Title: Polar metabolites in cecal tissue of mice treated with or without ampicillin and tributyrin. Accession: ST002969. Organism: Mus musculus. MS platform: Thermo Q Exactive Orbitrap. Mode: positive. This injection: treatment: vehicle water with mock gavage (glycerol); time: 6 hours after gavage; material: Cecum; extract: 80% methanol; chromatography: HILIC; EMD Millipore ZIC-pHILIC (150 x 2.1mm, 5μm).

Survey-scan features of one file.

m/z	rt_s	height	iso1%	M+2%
72.961	27	4.7e4	-	-
72.964	43	4.6e4	-	-
72.966	51	4.7e4	-	-
72.967	59	4.6e4	-	-
72.969	73	4.6e4	-	-
72.970	82	4.5e4	-	-
72.971	92	4.9e4	-	-
72.972	106	4.8e4	-	-
741.482	108	6.8e4	-	-
739.466	108	6.6e4	-	-
806.592	108	6.5e4	-	-
749.508	110	2.4e5	52	-
804.581	110	5.8e4	-	-
844.618	110	4.6e4	-	-
727.525	112	7.8e5	50	-
792.551	112	6.2e5	60	-
492.324	112	4.9e5	31	-
751.524	112	4.8e5	48	-
475.297	112	4.3e5	35	-
754.574	112	3.5e5	33	-
704.559	112	3.3e5	42	29
798.598	112	3.1e5	61	22
687.532	112	3.0e5	41	-
737.547	112	2.8e5	62	-
728.559	112	2.6e5	-	-
756.589	112	2.1e5	-	-
467.256	112	2.1e5	34	-
732.589	112	1.9e5	-	-
735.533	112	1.9e5	46	-
778.574	112	1.6e5	-	-
493.271	112	1.4e5	-	-
519.308	112	1.4e5	-	-
790.536	112	1.2e5	-	-
777.542	112	1.2e5	-	-
607.509	112	1.1e5	-	-
685.516	112	1.0e5	-	-
610.526	112	1.0e5	-	-
613.519	112	9.8e4	-	-
586.527	112	9.2e4	-	-
776.613	112	6.0e4	-	-
824.612	112	5.9e4	-	-
623.504	114	7.3e5	50	-
740.522	114	7.3e5	49	-
753.540	114	7.0e5	58	23
795.569	114	5.7e5	-	-
803.520	114	5.6e5	-	-
706.539	114	5.2e5	-	-
860.542	114	5.2e5	49	-
821.531	114	5.0e5	43	-
801.506	114	5.0e5	49	-
819.516	114	4.7e5	47	-
672.342	114	4.4e5	38	-
797.584	114	3.9e5	-	-
561.524	114	3.6e5	36	-
563.539	114	3.3e5	-	-
675.495	114	3.3e5	-	-
734.569	114	3.0e5	47	-
726.543	114	2.9e5	-	-
711.532	114	2.9e5	41	-
862.558	114	2.9e5	-	-
813.578	114	2.8e5	-	-
448.290	114	2.7e5	-	-
739.562	114	2.5e5	42	-
613.556	114	2.5e5	-	-
723.495	114	2.5e5	55	-
825.506	114	2.5e5	42	-
690.506	114	2.5e5	-	-
689.547	114	2.5e5	45	-
587.540	114	2.4e5	38	-
724.528	114	2.4e5	-	-
843.515	114	2.3e5	48	-
785.511	114	2.2e5	-	-
713.547	114	2.2e5	49	-
589.555	114	2.1e5	52	-
502.341	114	2.0e5	-	-
552.507	114	1.9e5	-	-
780.554	114	1.9e5	-	-
702.543	114	1.8e5	-	-
845.531	114	1.7e5	-	-
715.563	114	1.7e5	-	-
733.559	114	1.7e5	-	-
709.517	114	1.5e5	-	-
864.573	114	1.3e5	-	-
446.275	114	1.3e5	-	-
780.589	114	1.3e5	-	-
858.528	114	1.3e5	-	-
805.531	114	1.3e5	-	-
666.506	114	1.2e5	-	-
487.282	114	1.2e5	-	-
521.266	114	1.0e5	-	-
802.631	114	1.0e5	-	-
795.515	114	9.1e4	-	-
738.507	114	9.0e4	-	-
465.298	114	8.8e4	-	-
535.509	114	8.2e4	-	-
777.505	114	8.0e4	-	-
361.274	116	1.8e5	24	-
387.290	116	1.6e5	26	-
389.306	116	5.9e4	30	-
72.044	116	5.3e4	-	-
589.519	116	4.2e5	39	-
512.277	116	3.5e5	-	-
780.633	116	2.9e5	-	-
630.553	116	2.6e5	-	-
561.488	116	2.6e5	-	-
546.368	116	2.5e5	-	-
774.597	116	2.4e5	-	-
808.664	116	2.3e5	45	-
756.555	116	2.3e5	-	-
583.509	116	2.3e5	-	-
523.472	116	2.2e5	-	-
631.566	116	2.0e5	41	-
612.543	116	1.9e5	-	-
564.507	116	1.9e5	-	-
778.538	116	1.7e5	-	-
488.325	116	1.6e5	-	-
773.533	116	1.5e5	-	-
782.571	116	1.2e5	78	-
862.595	116	1.1e5	-	-
810.604	116	1.0e5	-	-
339.289	117	4.9e5	23	-
335.011	117	1.5e5	-	-
338.277	117	9.4e4	-	-
363.290	117	6.9e4	24	-
359.258	117	4.7e4	28	-
792.580	118	7.8e5	-	-
790.563	118	4.0e5	-	-
580.528	118	2.4e5	-	-
866.626	118	2.3e5	-	-
812.542	118	2.2e5	-	-
591.534	120	6.5e5	40	-
119.085	121	3.6e5	-	-
279.159	121	5.2e4	-	-
277.180	123	4.5e5	17	-
337.274	123	4.1e5	-	-
429.373	123	2.7e5	33	-
259.169	123	2.4e5	20	-
120.087	123	1.2e5	-	-
221.117	123	9.1e4	-	-
367.336	123	6.7e4	-	-
285.242	123	6.4e4	-	-
680.510	123	6.6e5	-	-
313.274	125	6.8e5	18	-
149.023	125	4.3e5	-	-
341.305	125	3.4e5	21	-
227.128	125	2.0e5	17	-
421.272	125	1.9e5	23	-
198.185	125	1.8e5	-	-
209.177	125	1.4e5	-	-
358.294	125	1.3e5	26	-
263.128	125	1.3e5	-	-
366.373	125	1.3e5	-	-
133.064	125	1.2e5	-	-
311.258	125	1.1e5	-	-
254.211	125	8.8e4	-	-
414.228	125	8.8e4	-	-
424.364	125	8.7e4	-	-
309.242	125	8.6e4	-	-
434.383	125	7.7e4	-	-
428.338	125	7.3e4	-	-
369.352	125	6.4e4	-	-
397.295	125	6.4e4	-	-
350.327	125	5.8e4	-	-
307.263	125	5.5e4	-	-
216.159	125	5.3e4	-	-
408.369	125	5.3e4	-	-
197.081	125	4.7e4	-	-
364.342	125	4.6e4	-	-
371.316	125	4.6e4	-	-
715.489	125	7.2e5	-	-
414.322	126	6.2e5	24	-
352.321	126	4.9e5	25	-
91.054	126	4.2e5	-	-
370.295	126	3.7e5	23	-
399.251	126	3.6e5	17	-
209.154	126	3.4e5	15	-
208.170	126	3.1e5	24	-
310.311	126	2.8e5	-	-
354.337	126	2.6e5	-	-
323.258	126	2.0e5	29	-
173.133	126	1.8e5	-	-
430.389	126	1.8e5	29	-
205.086	126	1.6e5	-	-
330.246	126	1.6e5	-	-
191.143	126	1.5e5	-	-
433.353	126	1.5e5	-	-
81.070	126	1.3e5	-	-
401.341	126	1.1e5	-	-
386.209	126	1.1e5	-	-
385.346	126	1.1e5	-	-
57.069	126	1.1e5	-	-
129.054	126	1.1e5	-	-
163.148	126	1.0e5	-	-
380.337	126	1.0e5	-	-
416.373	126	1.0e5	-	-
356.262	126	9.8e4	-	-
326.305	126	9.7e4	-	-
64.016	126	8.5e4	-	-
135.117	126	7.4e4	-	-
272.222	126	7.1e4	-	-
57.070	126	6.9e4	-	-
422.384	126	6.8e4	-	-
214.180	126	6.7e4	-	-
328.321	126	6.4e4	-	-
418.352	126	6.4e4	-	-
383.330	126	6.3e4	-	-
198.149	126	6.3e4	-	-
336.311	126	6.2e4	-	-
439.283	126	5.9e4	-	-
383.316	126	5.7e4	-	-
400.305	126	5.7e4	-	-
85.028	126	5.6e4	-	-
71.086	126	5.5e4	-	-
413.196	126	5.4e4	-	-
98.060	126	5.3e4	-	-
149.133	126	5.2e4	-	-
98.984	126	5.1e4	-	-
170.154	126	5.0e4	-	-
369.182	126	4.9e4	-	-
99.080	126	4.8e4	-	-
118.065	126	4.6e4	-	-
282.279	126	4.5e4	-	-
730.164	127	7.8e5	-	-
387.310	128	6.0e5	19	-
397.201	128	5.7e5	29	-
336.326	128	5.3e5	31	-
405.321	128	3.9e5	21	-
375.311	128	3.2e5	18	-
72.973	128	3.2e5	-	-
415.342	128	2.5e5	35	-
437.194	128	2.3e5	29	-
371.280	128	1.9e5	-	-
435.247	128	1.8e5	-	-
388.342	128	1.1e5	-	-
398.241	128	7.9e4	-	-
344.280	128	7.4e4	-	-
111.044	128	7.3e4	-	-
99.044	128	6.6e4	-	-
394.353	128	6.5e4	-	-
325.274	128	6.3e4	-	-
256.227	128	6.0e4	-	-
359.279	128	5.6e4	-	-
298.274	128	5.3e4	-	-
57.033	128	5.2e4	-	-
720.981	128	6.5e5	-	-
348.311	130	7.8e5	22	-
295.118	130	4.9e5	22	-
299.149	130	3.9e5	16	-
107.085	130	3.5e5	-	-
165.076	130	2.2e5	-	-
147.065	130	1.6e5	-	-
129.054	130	1.0e5	-	-
392.338	130	9.6e4	-	-
71.049	130	8.4e4	-	-
300.290	130	7.6e4	-	-
105.070	130	7.3e4	-	-
83.049	130	7.2e4	-	-
370.332	130	6.3e4	-	-
127.039	130	6.3e4	-	-
324.290	130	6.2e4	-	-
176.107	130	5.9e4	-	-
372.310	130	5.3e4	-	-
241.180	130	4.8e4	-	-
105.898	130	4.7e4	-	-
72.974	131	3.0e5	-	-
133.065	131	2.4e5	-	-
299.258	131	1.4e5	-	-
297.133	131	1.1e5	-	-
69.034	131	6.5e4	-	-
279.123	131	6.5e4	-	-
357.300	133	4.7e5	21	-
327.253	133	3.0e5	19	-
362.290	133	2.5e5	-	-
367.248	133	2.4e5	25	-
388.304	133	1.6e5	-	-
385.258	133	1.2e5	-	-
378.266	133	8.1e4	-	-
386.290	133	7.2e4	-	-
277.107	133	6.5e4	-	-
261.221	133	5.6e4	-	-
349.237	133	5.4e4	-	-
372.347	133	5.3e4	-	-
341.269	133	5.0e4	-	-
431.206	133	4.6e4	-	-
376.305	133	4.4e4	-	-
798.632	134	6.1e5	-	-
404.220	135	5.5e5	19	-
402.285	135	2.3e5	27	-
345.264	135	1.4e5	-	-
296.258	135	9.0e4	-	-
280.264	135	8.5e4	-	-
249.206	135	8.4e4	-	-
263.237	135	7.1e4	-	-
308.295	135	7.0e4	-	-
409.257	135	5.8e4	-	-
395.277	135	5.8e4	-	-
198.053	135	5.5e4	-	-
823.603	135	6.7e5	-	-
823.640	135	5.3e5	-	-
297.242	137	2.8e5	-	-
269.175	137	2.2e5	-	-
329.269	137	1.2e5	-	-
316.285	137	7.8e4	-	-
347.279	137	7.0e4	-	-
144.982	137	5.5e4	-	-
115.112	137	5.4e4	-	-
795.571	137	7.1e5	-	-
741.561	137	5.2e5	-	-
191.164	138	2.2e5	-	-
379.305	138	7.1e4	-	-
321.242	138	5.6e4	-	-
343.248	138	4.7e4	-	-
741.526	139	6.7e5	-	-
714.542	139	4.6e5	-	-
293.211	140	2.9e5	21	-
328.248	140	1.5e5	22	-
316.212	140	1.4e5	-	-
183.078	140	1.1e5	-	-
234.185	140	1.0e5	-	-
420.296	140	9.1e4	-	-
158.154	140	7.7e4	-	-
192.138	140	6.2e4	-	-
224.186	140	5.3e4	-	-
243.183	140	5.2e4	-	-
800.577	140	6.1e5	-	-
802.594	140	5.9e5	-	-
474.310	140	4.2e5	-	-
728.522	140	4.0e5	74	-
239.128	142	3.4e5	16	-
184.073	142	2.8e5	-	-
311.222	142	2.4e5	20	-
307.248	142	2.2e5	-	-
163.075	142	1.9e5	-	-
274.084	142	1.8e5	-	-
129.091	142	1.7e5	-	-
207.159	142	1.6e5	-	-
271.227	142	1.3e5	-	-
408.270	142	1.2e5	36	-
299.162	142	1.1e5	-	-
386.256	142	1.1e5	47	-
321.227	142	8.5e4	-	-
288.253	142	7.1e4	-	-
242.211	142	7.0e4	-	-
219.123	142	6.5e4	-	-
280.176	142	5.6e4	-	-
320.207	142	5.4e4	-	-
289.201	142	4.8e4	-	-
743.541	142	6.3e5	-	-
866.661	142	5.0e5	-	-
713.608	142	3.8e5	-	-
279.232	144	6.3e5	19	-
251.185	144	2.3e5	-	-
107.070	144	1.8e5	-	-
180.159	144	1.4e5	-	-
215.176	144	1.1e5	-	-
284.207	144	1.0e5	-	-
201.149	144	9.0e4	-	-
257.057	144	8.8e4	-	-
145.122	144	7.4e4	-	-
430.283	144	6.9e4	-	-
364.243	144	6.7e4	-	-
236.149	144	5.6e4	-	-
215.164	144	5.5e4	-	-
238.120	144	4.8e4	-	-
55.054	144	4.7e4	-	-
401.262	144	4.7e4	-	-
274.165	144	4.5e4	-	-
666.426	144	7.6e5	-	-
739.546	144	6.0e5	-	-
816.643	144	5.0e5	-	-
690.542	144	3.9e5	-	-
71.049	146	2.1e5	-	-
201.160	146	1.8e5	-	-
211.097	146	1.7e5	-	-
113.060	146	1.7e5	-	-
87.044	146	1.6e5	-	-
149.060	146	1.5e5	-	-
191.128	146	1.3e5	-	-
312.253	146	1.2e5	-	-
293.232	146	1.1e5	-	-
193.159	146	6.6e4	-	-
379.249	146	6.3e4	-	-
235.154	146	6.1e4	-	-
285.206	146	6.0e4	-	-
262.165	146	5.8e4	-	-
298.186	146	5.5e4	-	-
83.085	146	5.4e4	-	-
251.164	146	5.2e4	-	-
242.175	146	5.2e4	-	-
383.243	146	5.1e4	-	-
213.112	146	5.0e4	-	-
149.133	146	4.8e4	-	-
105.033	146	4.8e4	-	-
346.223	146	4.7e4	-	-
318.191	146	4.7e4	-	-
237.133	146	4.5e4	-	-
791.625	146	7.2e5	-	-
774.634	146	6.7e5	-	-
490.322	146	6.2e5	-	-
460.269	146	4.8e5	-	-
